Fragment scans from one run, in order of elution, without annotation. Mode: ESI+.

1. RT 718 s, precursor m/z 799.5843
371.426(545)  447.505(734)  451.188(492)  499.142(946)  765.127(999)  765.385(628)  779.423(492)  791.824(484)  797.909(477)  798.052(787)

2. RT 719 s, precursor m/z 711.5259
224.199(318)  309.020(368)  318.314(513)  496.935(324)  578.488(318)  643.654(999)  644.655(497)  695.624(335)  695.804(318)  708.652(335)

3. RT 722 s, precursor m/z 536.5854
129.130(642)  227.062(581)  305.366(459)  318.391(489)  378.902(500)  446.772(469)  499.139(489)  533.627(479)  534.663(999)  534.738(979)

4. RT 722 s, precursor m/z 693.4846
215.254(417)  318.390(999)  321.017(431)  663.183(410)  679.793(410)  690.873(445)  690.916(479)  691.792(752)  691.832(862)  691.925(424)

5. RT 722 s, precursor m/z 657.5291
247.185(351)  263.275(364)  266.327(358)  289.361(351)  318.394(734)  344.422(500)  350.416(401)  458.537(376)  526.682(438)  655.801(999)

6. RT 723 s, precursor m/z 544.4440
181.909(276)  221.252(344)  263.286(999)  292.347(251)  336.410(315)  348.413(354)  349.407(472)  526.676(512)  527.678(453)  535.688(300)

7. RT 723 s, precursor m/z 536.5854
102.141(183)  225.269(191)  331.411(229)  400.095(196)  480.747(306)  533.601(251)  534.551(191)  534.664(400)  534.738(999)  534.803(281)

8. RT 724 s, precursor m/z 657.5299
263.289(999)  296.676(471)  318.391(636)  334.385(512)  336.413(644)  348.413(487)  544.700(512)  654.592(479)  655.000(537)  655.805(966)

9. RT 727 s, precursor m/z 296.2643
96.098(257)  104.079(288)  122.879(300)  142.158(968)  159.040(999)  175.163(270)  183.871(294)  222.132(362)  227.064(405)  267.708(257)

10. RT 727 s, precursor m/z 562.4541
227.059(184)  431.120(154)  558.748(213)  558.822(119)  559.641(121)  559.755(999)  559.828(519)  560.666(194)  560.756(259)  560.839(263)

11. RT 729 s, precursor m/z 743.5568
238.273(677)  318.391(859)  336.414(837)  527.667(999)  641.785(677)  655.843(784)  666.763(687)  707.021(666)  741.916(827)  742.056(677)

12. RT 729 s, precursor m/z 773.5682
227.059(453)  515.479(165)  516.499(185)  536.521(165)  567.150(207)  754.623(185)  769.939(185)  771.859(999)  771.983(215)  772.025(269)

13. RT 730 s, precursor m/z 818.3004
522.845(635)  591.556(480)  801.661(441)  801.920(921)  802.165(431)  815.930(515)  815.944(466)  816.184(999)  816.436(975)  816.671(671)

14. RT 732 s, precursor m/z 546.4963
70.965(73)  196.866(71)  263.287(247)  264.309(75)  337.415(68)  348.419(97)  349.424(74)  527.685(139)  544.694(999)  544.802(179)

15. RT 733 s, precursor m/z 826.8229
336.409(506)  790.409(733)  790.666(828)  790.905(999)  791.665(917)  822.988(487)  823.693(575)  823.934(582)  824.889(512)  824.984(683)

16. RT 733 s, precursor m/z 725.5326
318.392(193)  447.487(186)  469.502(241)  497.547(207)  685.762(999)  686.770(452)  687.773(148)  716.209(118)  723.822(113)  723.920(110)

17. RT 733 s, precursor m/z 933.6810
227.062(999)  336.414(476)  363.116(284)  443.519(284)  577.550(376)  636.604(399)  651.657(312)  726.845(289)  929.966(330)  932.060(325)

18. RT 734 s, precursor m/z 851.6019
318.391(890)  802.168(736)  837.961(845)  838.443(736)  838.500(799)  848.081(999)  848.998(718)  849.073(736)  849.216(972)  850.055(799)

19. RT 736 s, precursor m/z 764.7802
363.091(551)  505.577(822)  665.744(588)  702.636(663)  742.460(607)  751.235(644)  760.936(868)  761.890(962)  762.676(617)  762.954(999)

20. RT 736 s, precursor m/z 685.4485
227.057(961)  281.980(649)  336.408(936)  403.442(961)  404.439(787)  512.101(649)  681.899(762)  682.820(874)  683.811(662)  683.892(999)

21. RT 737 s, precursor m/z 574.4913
71.938(592)  263.252(841)  315.274(578)  318.389(565)  334.388(618)  494.944(618)  571.624(618)  571.672(736)  572.724(697)  572.831(999)

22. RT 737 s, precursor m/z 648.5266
227.079(147)  244.052(205)  318.394(938)  319.397(400)  335.386(144)  336.411(999)  448.119(189)  578.759(150)  645.812(450)  646.806(461)

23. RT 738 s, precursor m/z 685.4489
182.167(999)  258.302(757)  318.392(676)  332.406(656)  336.415(778)  403.450(798)  404.436(596)  534.701(585)  681.878(575)  683.878(788)

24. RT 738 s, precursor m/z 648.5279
159.041(254)  182.172(343)  318.394(999)  319.396(245)  336.416(572)  363.103(220)  645.789(250)  645.798(215)  645.821(250)  646.826(729)

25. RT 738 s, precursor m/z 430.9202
91.021(102)  124.067(88)  159.040(137)  200.791(100)  217.274(84)  227.062(999)  291.052(95)  348.421(82)  363.104(79)  391.155(93)

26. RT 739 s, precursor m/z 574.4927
227.066(491)  318.396(574)  505.691(666)  540.766(425)  570.737(425)  571.750(633)  571.798(624)  572.747(508)  572.786(524)  572.827(999)

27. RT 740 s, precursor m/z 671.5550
192.198(434)  243.269(426)  318.374(483)  361.354(410)  391.423(524)  602.755(729)  657.704(467)  668.771(712)  668.901(762)  669.752(999)

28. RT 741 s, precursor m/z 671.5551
136.169(500)  194.231(564)  227.047(999)  336.394(758)  424.387(518)  604.789(619)  605.724(583)  620.718(527)  669.742(952)  669.842(518)

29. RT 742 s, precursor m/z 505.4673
108.143(682)  293.270(697)  299.152(714)  329.394(682)  335.776(887)  373.356(650)  440.361(903)  446.699(650)  452.261(999)  503.561(714)

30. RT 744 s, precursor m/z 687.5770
182.164(166)  262.305(264)  318.389(107)  373.442(115)  488.536(127)  684.841(120)  685.334(109)  685.765(999)  685.871(138)  685.936(113)

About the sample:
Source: Cyanobacteria
Mass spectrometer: maXis
Study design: A collection of cyanobacterial samples (plate 31) analysed by LC-MS/MS on a maXis instrument for GNPS molecular networking. Runs are fractions or extracts of different cyanobacterial strains, with no designed comparison between conditions.
Method: maXis instrument
Dataset: Cyanobacterial collection Plate31
Accession: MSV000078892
